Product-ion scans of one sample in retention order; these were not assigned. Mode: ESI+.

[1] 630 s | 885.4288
883.5728	87
842.4329	45
785.6917	45
746.4936	51
745.4754	48
657.3390	48
631.3371	67
566.8925	50
522.5975	87
495.5710	45
466.5341	75
410.2073	45
362.9271	100
351.1369	41
349.2081	47
349.0966	45
336.9285	50
326.8154	58
226.9490	76
226.1125	43
183.0305	45
164.9171	43

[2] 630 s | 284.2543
282.1963	92
263.8916	100
261.9018	87
247.1351	73
243.8864	92
227.9143	96
222.0705	83
202.8634	67
131.0989	69

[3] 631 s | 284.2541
280.0880	58
268.3224	100
261.3058	54
238.2485	60
218.9946	55
213.0782	60
200.9833	66
184.8901	57
147.9988	57
69.9346	69

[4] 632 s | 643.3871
641.5248	63
641.4475	75
640.9479	75
640.5685	44
640.4412	100
612.4061	52
601.6649	35
601.3622	48
561.4216	35
511.3515	51
511.2795	36
507.8075	39
340.3560	45
336.7717	35
321.0178	50
308.8849	35
294.9388	38
251.2153	41
242.9199	40
232.9111	78
216.9178	37
142.9424	38

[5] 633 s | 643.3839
641.4445	79
640.9478	100
640.5208	60
640.4385	97
611.4272	76
578.4650	38
555.7170	38
517.3350	36
494.5596	55
455.2557	34
438.5110	36
424.1797	34
387.2915	50
372.1702	36
362.9272	45
336.9249	44
308.2277	39
265.8996	39
226.8792	34
195.9293	37
158.9693	48
136.1103	36

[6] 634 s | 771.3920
769.5478	11
769.4933	17
768.5189	23
767.5388	34
767.2301	11
702.8529	12
609.4166	12
566.8912	18
522.6023	13
521.2910	11
520.2926	13
519.2924	44
498.9023	43
495.2864	11
494.2789	30
493.2741	100
461.3351	12
430.9161	32
362.9226	30
277.2251	13
226.9523	99
158.9644	23

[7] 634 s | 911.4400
909.6458	37
774.5027	29
773.5110	26
772.4985	36
771.5028	57
771.0765	18
749.5226	18
684.3877	19
683.3799	18
657.3340	26
632.3245	22
631.3354	35
523.6048	35
522.5863	27
496.5696	19
495.5668	25
494.5656	100
431.1965	21
430.9173	22
362.9289	25
226.9554	31
201.1302	27

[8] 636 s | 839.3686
837.6133	18
837.5645	13
793.4906	10
782.7958	10
773.5000	10
772.5045	45
771.5016	100
725.5123	8
702.8583	12
691.2816	8
612.0820	9
567.8931	8
566.8918	16
493.2744	25
456.8841	9
430.9156	19
362.9270	22
299.0764	9
281.0782	8
265.9617	8
226.9508	58
215.1779	8

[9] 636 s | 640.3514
638.4891	95
637.9634	70
637.5435	58
637.4760	100
636.4283	73
611.4214	58
604.3384	75
576.4053	70
560.3998	64
507.1355	55
374.8859	62
335.2512	66
333.0434	62
301.2190	62
289.2600	55
285.2301	59
284.2664	71
243.9429	95
242.9295	64
232.9469	60
226.9481	59
61.0152	55

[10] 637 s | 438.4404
436.4846	100
396.3031	63
389.1786	54
386.8612	53
376.3510	58
372.1636	71
371.1660	84
357.1449	59
340.9659	70
321.8705	58
286.0907	61
284.8200	66
263.1200	51
242.2822	62
241.1753	49
229.2202	66
222.2131	63
214.2534	54
185.8926	59
143.0805	64
141.0338	68
100.0734	62

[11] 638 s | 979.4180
929.4824	13
914.5735	17
913.5853	28
912.5769	42
911.5679	100
909.6694	11
772.5048	15
771.5843	12
742.8939	12
729.4402	10
657.3592	13
634.8752	10
619.3839	10
612.2291	10
524.8209	11
508.3280	17
507.1309	10
441.2909	10
430.9159	11
226.9514	34
206.9165	12
154.0581	10

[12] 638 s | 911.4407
909.8889	10
909.6432	19
908.5718	9
893.8268	9
862.4939	9
772.5010	17
771.4986	16
749.5112	27
659.3503	15
658.3483	45
657.3456	100
635.3569	9
566.4351	9
498.9042	13
496.5811	10
495.5738	24
495.2879	17
494.5663	76
405.1382	13
365.1067	15
311.2599	21
226.9500	31

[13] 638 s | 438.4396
438.4405	61
435.3544	58
426.4041	47
406.2036	63
404.2650	63
373.1499	46
372.1628	52
371.1539	51
357.1584	61
340.3635	100
323.1390	51
320.8753	43
306.7450	49
304.3486	48
302.9824	49
272.2054	57
271.3197	49
242.2914	51
227.1102	54
214.2567	69
187.0065	56
186.2237	62

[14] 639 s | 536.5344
534.4951	100
533.3688	34
521.5438	25
519.5962	22
490.0523	22
473.3789	25
470.1725	27
450.3276	24
436.4928	26
425.6854	27
411.1473	25
398.9058	22
376.8027	29
371.2421	28
371.1639	30
289.7845	25
282.2802	24
270.3144	27
267.1992	24
261.9109	25
239.0878	25
179.0975	24

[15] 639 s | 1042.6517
1039.6831	9
1004.5364	7
997.4505	7
912.5675	50
911.5699	100
906.8117	7
793.5107	7
638.9883	7
633.4624	10
566.8851	8
523.6089	7
522.6084	15
498.9023	9
496.4114	7
453.0764	8
431.9195	8
430.9155	15
363.2346	9
362.9254	11
303.7622	7
228.9581	8
226.9508	9

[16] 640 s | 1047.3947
1045.7256	6
1001.5470	7
913.5746	32
912.5742	63
911.6669	4
911.5673	100
839.8537	4
756.0486	4
697.3378	5
657.3446	8
645.2756	5
574.3425	4
523.5978	5
522.5954	6
494.4757	4
461.1422	4
443.1861	4
430.9183	9
407.1946	4
362.9224	6
315.8161	4
226.9475	7

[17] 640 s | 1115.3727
1113.6914	8
1112.8948	7
1070.5850	12
1069.5317	25
981.8609	8
979.5484	8
935.5580	8
934.6088	7
933.5370	9
914.5555	9
913.5809	15
912.5751	45
911.5679	100
849.3490	6
698.3395	7
697.3251	8
501.3577	9
501.1216	8
461.1379	7
404.1328	7
294.9456	10
226.9494	11

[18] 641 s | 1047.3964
1001.5200	8
914.5806	11
914.1478	8
913.5753	20
912.5699	50
911.5713	100
893.4761	6
810.1362	7
770.8494	6
745.3418	8
694.4653	6
658.3529	8
657.3446	8
498.8972	7
494.5669	9
430.9483	7
362.9233	18
294.9355	7
279.1265	6
232.8981	6
226.9499	20
163.1537	7

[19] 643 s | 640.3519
638.6776	69
638.6082	57
638.4691	100
638.4343	69
638.3749	52
637.9697	74
635.8235	51
608.4684	55
579.5333	48
576.5338	55
571.4536	75
570.4435	48
554.3767	61
550.4763	48
489.8102	52
483.5462	53
404.9374	50
371.1567	52
286.1648	50
265.9615	50
226.9903	48
226.9521	85

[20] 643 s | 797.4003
795.5493	78
795.4818	48
794.6162	32
794.5427	66
793.5079	47
741.3977	32
707.4766	38
664.4723	35
649.4882	31
522.5942	75
519.2897	100
506.5440	40
317.1827	34
273.1747	37
252.8831	31
232.9011	31
227.9656	38
216.9266	32
191.1269	40
158.9644	35
149.1266	31
136.1151	34

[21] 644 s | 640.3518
638.4695	83
637.9619	44
637.4828	49
637.4310	100
629.9352	46
571.4509	72
571.3470	70
570.4534	53
555.9564	45
472.2711	43
468.8009	43
437.1859	57
372.1588	57
338.3473	46
316.2158	43
231.1975	46
228.9550	46
226.9497	43
214.1601	47
185.0768	46
130.9692	45
115.1124	44

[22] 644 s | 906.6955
903.6086	18
837.5488	17
823.1572	16
815.5762	17
770.8541	17
749.5093	19
702.8664	40
658.3444	24
657.3431	100
636.4236	19
634.8757	39
603.2227	18
565.4930	15
439.1406	15
414.7904	15
362.9278	34
311.2542	34
263.1295	15
241.0979	17
226.9490	48
158.9665	55
111.0710	14

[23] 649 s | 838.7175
801.2180	13
773.5009	16
772.3810	11
770.8471	11
770.5732	15
766.5075	11
730.4722	12
704.4294	12
702.8578	28
636.4241	15
634.8685	25
566.8894	23
538.8022	10
525.1536	11
498.8953	11
497.3073	10
430.9104	34
294.9365	16
226.9518	100
221.9818	11
213.0783	11
158.9633	19

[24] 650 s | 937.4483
906.5877	38
899.6572	38
865.5089	30
832.6469	28
805.7327	28
681.3333	54
660.3632	42
659.3633	67
644.4190	29
634.8743	37
601.1643	28
549.9179	30
522.5922	100
519.3031	28
491.8792	29
438.5002	37
430.9072	43
362.9931	28
347.0896	28
226.9514	96
164.9253	30
158.9639	35

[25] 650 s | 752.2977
750.6153	14
750.5327	15
749.5117	15
748.8479	10
736.5426	9
713.3883	13
712.8474	9
712.3776	50
711.3766	68
710.3842	74
709.3797	100
694.3543	8
693.3474	12
684.2747	10
638.9199	9
621.4000	10
620.3911	16
522.6008	11
383.1805	9
362.9338	9
226.9480	12
190.9707	9

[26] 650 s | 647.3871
645.4687	75
644.4715	48
643.6716	34
643.4776	42
640.3441	35
631.2678	34
616.4674	36
614.3794	36
581.4752	100
579.5350	36
413.2655	37
301.2852	38
281.0788	35
271.1436	35
270.2139	35
241.2687	44
226.9512	90
200.1048	36
182.0581	43
171.1334	41
155.0654	34
128.9531	36

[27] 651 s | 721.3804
719.8171	50
719.4875	58
718.8168	56
685.4382	27
649.8247	25
586.8724	31
586.8146	25
566.8915	37
496.2954	48
495.2907	82
469.2818	24
467.2666	100
447.9072	25
430.9084	30
409.4435	26
362.9243	30
311.2560	30
252.8651	24
241.1110	25
226.9503	33
191.1824	25
158.9648	29

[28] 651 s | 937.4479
935.5261	22
809.4645	32
775.5438	38
771.4979	31
770.8450	32
709.4742	23
659.3607	100
583.2387	21
569.9039	23
563.2589	21
522.5992	57
519.3165	21
509.5952	21
498.8996	47
442.2958	21
437.1632	29
345.0167	22
318.8087	21
290.1377	28
241.2779	22
239.2361	21
226.9521	68

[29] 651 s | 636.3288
634.5375	17
634.4706	28
634.4109	16
633.4697	47
632.9135	15
469.7938	16
463.3983	17
439.2379	26
438.2273	23
434.4220	15
430.9130	99
397.2277	17
396.2126	41
383.3323	16
362.9257	61
353.4126	15
311.2966	16
294.9387	24
264.9086	15
226.9505	100
214.1516	15
158.9622	43

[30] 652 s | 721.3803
719.8170	16
719.5532	26
719.4985	16
719.3406	18
718.8162	41
685.4224	15
632.3975	13
521.8404	15
496.2932	21
495.2932	100
467.2613	26
461.3100	13
447.8972	23
430.9161	19
379.9114	17
371.2505	12
311.9321	15
244.8670	12
233.2296	13
226.9511	47
184.0689	19
174.9363	20

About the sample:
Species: Cyanobacteria
MS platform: maXis
Preparation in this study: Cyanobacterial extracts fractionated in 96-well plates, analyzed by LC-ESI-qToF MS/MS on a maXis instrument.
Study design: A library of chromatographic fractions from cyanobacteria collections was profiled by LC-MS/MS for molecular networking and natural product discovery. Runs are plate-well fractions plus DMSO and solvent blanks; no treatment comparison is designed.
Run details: method: LC-ESI-qToF MS/MS, maXis
Data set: Cyanobacteria
